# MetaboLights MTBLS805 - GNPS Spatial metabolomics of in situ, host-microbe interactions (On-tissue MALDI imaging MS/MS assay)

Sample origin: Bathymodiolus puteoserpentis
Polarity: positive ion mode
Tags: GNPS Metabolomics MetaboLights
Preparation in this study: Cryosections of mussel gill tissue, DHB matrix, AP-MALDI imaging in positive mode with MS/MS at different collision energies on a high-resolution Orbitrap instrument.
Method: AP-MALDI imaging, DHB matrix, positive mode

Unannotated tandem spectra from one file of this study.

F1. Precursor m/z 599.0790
major, >20% at m/z 599.078,463.062.
minor, <20% at m/z 449.047,159.005,327.047,295.020,491.245,173.021,309.036,218.822,318.273,522.811,291.786,361.675,117.883,418.288,125.070,127.979,231.968,381.352,570.540,312.823,452.340,491.233,570.527,379.451,389.697,325.033.

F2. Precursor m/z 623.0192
major, >20% at m/z 350.987,487.003,623.018.
minor, <20% at m/z 214.971,213.964,238.208,480.774,402.798,563.025,479.497,279.117,308.017,255.251,445.547,195.182,194.072,238.205,506.359,435.678,376.224,541.499,445.195,226.240,354.952,306.930,305.113,119.003,304.092.

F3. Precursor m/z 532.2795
major, >20% at m/z 532.279,104.108,473.206.
minor, <20% at m/z 219.972,162.956,175.803,506.560,303.857,245.253,278.309,424.482,227.115,233.295,377.860,401.287,361.095,439.289,198.085,317.854,291.041,372.362,303.149,127.925,363.958,495.729,431.365,314.954,141.903.

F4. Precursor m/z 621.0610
major, >20% at m/z 621.061,485.045,335.013,349.029,198.998,213.013,471.029.
minor, <20% at m/z 238.218,213.964,523.262,491.244,496.825,452.336,284.922,379.068,481.001,554.807,202.871,480.302,552.709,349.979,213.840,350.032,301.186,530.442,252.865,483.470,136.964.

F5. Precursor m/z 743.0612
major, >20% at m/z 743.060,335.013,471.029,607.045,198.998.
minor, <20% at m/z 608.048,722.783,146.963,513.122,366.067,577.582,135.865,381.815,429.941,430.770,234.007,163.869,569.741,234.882,648.105,287.871,139.094,590.717,625.143,482.655,725.268,693.058,442.195.

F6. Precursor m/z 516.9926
major, >20% at m/z 457.232,104.108,146.982,311.257.
minor, <20% at m/z 482.299,161.142,335.723,276.967,262.192,497.764,222.131,112.996,203.248,262.006,449.156,105.025,469.373,156.173,242.999,300.031,243.953,114.886,127.826,115.016,234.795.

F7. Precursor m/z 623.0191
major, >20% at m/z 350.987,487.003,623.019.
minor, <20% at m/z 238.195,214.971,291.270,153.120,320.264,608.321,213.964,582.242,597.564,442.700,379.709,114.011,568.818,206.902,552.891,407.324,619.340,351.991,594.035,417.757,270.987,312.897,463.504,329.684,338.996.

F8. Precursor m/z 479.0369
major, >20% at m/z 479.036,326.753,331.858,131.911,329.228,169.826,228.997,282.254,347.418.
minor, <20% at m/z 166.059,286.168,109.117,382.255,139.945,170.085,163.830,127.924,220.868,202.086,131.021.

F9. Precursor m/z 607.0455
major, >20% at m/z 335.013,198.998,471.028.
minor, <20% at m/z 607.045,197.990,190.142,417.189,550.596,488.508,419.010,502.398,101.067,523.801,238.805,158.835,349.941,503.373,221.914,251.141,385.919,380.305,539.887,279.862,555.145,488.660,151.832,181.836,122.967.

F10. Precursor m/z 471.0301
major, >20% at m/z 335.013,198.998,471.029.
minor, <20% at m/z 180.987,167.856,381.422,268.910,327.833,217.118,305.291,395.327,304.910,143.946,175.880,200.118,140.848,376.944,371.415,158.157,255.278,304.834,192.858,104.897,100.949,441.484,332.666,211.208,101.956.

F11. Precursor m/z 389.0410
major, >20% at m/z 389.040,252.927.
minor, <20% at m/z 276.060,172.990,292.087,380.423,302.344,340.392,198.982,343.716,337.045,140.895,156.016,371.353,279.891,146.932,192.935,126.158.

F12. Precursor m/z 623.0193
major, >20% at m/z 350.987,487.003,623.019.
minor, <20% at m/z 214.971,486.048,425.384,198.998,533.173,541.590,351.659,238.197,249.279,203.086,202.247,282.982,438.189,364.082,152.090,464.174,105.048,396.183,377.027,251.112,155.090,355.036,216.214,483.331,523.280.

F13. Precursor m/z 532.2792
major, >20% at m/z 532.279,473.205,104.108.
minor, <20% at m/z 473.226,106.025,524.133,129.145,300.165,516.715,156.889,204.059,462.998,287.959,311.861,104.029,239.940,120.014,192.799,125.035,393.151,102.113.

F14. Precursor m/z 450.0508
major, >20% at m/z 159.005,313.031,295.020.
minor, <20% at m/z 177.016,314.035,176.008,450.050,340.855,397.778,238.115,381.007,414.056,284.719,397.367,337.058,159.999,445.732,318.908,118.991,180.075,202.801,117.054,118.123,115.107,199.921.

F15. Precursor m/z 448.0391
major, >20% at m/z 159.005,176.008,313.031,310.994,295.021.
minor, <20% at m/z 312.023,448.038,392.102,428.496,400.893,243.209,130.044,128.889,290.323,406.812,439.940,394.218,233.296,119.951,123.837,190.868,250.063,247.206,242.862,203.896,234.734,247.794,212.882.

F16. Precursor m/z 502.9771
major, >20% at m/z 366.961,502.977,230.945,104.108.
minor, <20% at m/z 443.252,351.990,394.651,255.756,473.547,295.991,330.679,265.282,474.578,121.882,310.180,289.999,177.201,407.344,162.947,401.359,259.052,230.934,192.919,104.855,170.948,229.146,168.097,265.043.

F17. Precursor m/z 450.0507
major, >20% at m/z 159.005,313.031.
minor, <20% at m/z 295.021,177.016,450.050,160.009,314.035,189.891,369.784,176.008,205.930,172.966,213.009,275.096,322.991,356.404.

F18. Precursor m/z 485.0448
major, >20% at m/z 485.044,198.998,349.029,335.013,213.013.
minor, <20% at m/z 197.990,348.976,274.130,160.886,263.864,238.116,447.728,373.156,416.320,110.877,437.339,227.758,112.887,193.966,209.941,201.222,414.377,104.116,127.991,120.057,177.133,137.963,141.058.

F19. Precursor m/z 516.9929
major, >20% at m/z 104.108,457.231,146.982,311.257,458.235.
minor, <20% at m/z 366.961,382.070,305.768,350.227,363.662,475.080,465.525,223.897,455.982,457.003,438.900,388.307,108.932,429.235,115.974,108.935,120.906,209.025,416.361,139.987,105.072.

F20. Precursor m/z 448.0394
major, >20% at m/z 159.006,176.008,448.039,312.023,295.021.
minor, <20% at m/z 313.031,108.081,259.164,135.135,257.843,140.033,290.225,273.107,377.081,211.830,175.798,288.162,232.842,402.466,297.830,310.995,375.410,138.153,157.955,292.150,200.061,312.714,134.058.

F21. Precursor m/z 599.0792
major, >20% at m/z 599.079,463.062.
minor, <20% at m/z 590.122,460.906,529.191,202.216,178.183,511.891,292.134,296.187,149.813,381.150,118.924,149.890,341.985,300.317,501.103,138.022,534.184,395.453,234.051.

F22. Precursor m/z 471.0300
major, >20% at m/z 335.013,198.998,471.029.
minor, <20% at m/z 197.990,382.417,357.370,287.694,374.805,134.094,317.763,402.153,262.896,163.951,443.274,235.128,112.934,135.946.

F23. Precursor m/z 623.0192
major, >20% at m/z 350.987,623.019,487.003.
minor, <20% at m/z 214.972,308.951,482.918,615.205,336.017,621.346,420.887,101.009,290.929,219.912,195.800,486.981,275.095,256.921,421.760,274.261,319.241,210.127,251.102,134.171,345.694,211.247,318.849,430.878,118.961.

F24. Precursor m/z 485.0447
major, >20% at m/z 485.045,349.029,198.998,335.013,348.971.
minor, <20% at m/z 213.013,396.764,181.201,363.384,427.198,283.779,212.956,204.150,242.230,191.063,147.149,207.195,116.054,345.305,483.134,104.040,221.853,149.872,229.853,218.915,148.179,391.325,139.960.

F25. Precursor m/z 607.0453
major, >20% at m/z 335.013,471.029,607.045,198.998.
minor, <20% at m/z 197.990,599.329,196.088,598.124,550.041,243.262,173.973,275.867,491.246,285.042,393.222,472.032,399.653,252.227,388.869,196.035,334.005,308.102,177.177,504.550,533.670,275.871,287.205,403.930.

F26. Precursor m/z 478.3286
major, >20% at m/z 478.328.
minor, <20% at m/z 206.055,368.796,463.166,361.010,353.171,401.963,333.737,362.715,315.664,412.752,304.152,293.063,261.850,123.861,104.071,116.938,250.794,263.742,105.961,112.011,116.085.

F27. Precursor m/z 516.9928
major, >20% at m/z 457.231,104.108,311.257.
minor, <20% at m/z 146.982,458.235,508.768,327.155,230.945,380.662,147.870,298.711,102.128,182.852,355.305,294.835,289.854,257.255,235.815,171.135,162.855,119.964,314.851,262.977,306.758,461.465,124.873,157.947,129.867.

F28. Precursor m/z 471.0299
major, >20% at m/z 198.998,335.013,471.029.
minor, <20% at m/z 289.017,197.990,162.813,311.823,332.949,187.005,288.280,230.231,266.204,218.770,137.139,198.879,145.887,249.770,197.069,417.297,186.119,141.867,145.014,165.055,176.038,182.800,125.042,234.038,136.960.

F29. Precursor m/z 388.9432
major, >20% at m/z 239.010,252.927,291.875,278.950,379.228,367.386,180.979,280.348,100.878,290.778,373.675,260.853,386.267,276.250,252.104,316.131,100.989,290.710,127.015,197.135,124.927.

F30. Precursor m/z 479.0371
major, >20% at m/z 479.036,206.055,306.777,335.206,393.162,277.117,186.977,287.074,162.055,411.785,426.651,262.893,327.142,359.072,383.021,139.933,159.070,162.094,180.173,474.860,111.852,298.348,107.905,110.911,122.014,132.823,128.892,124.831.
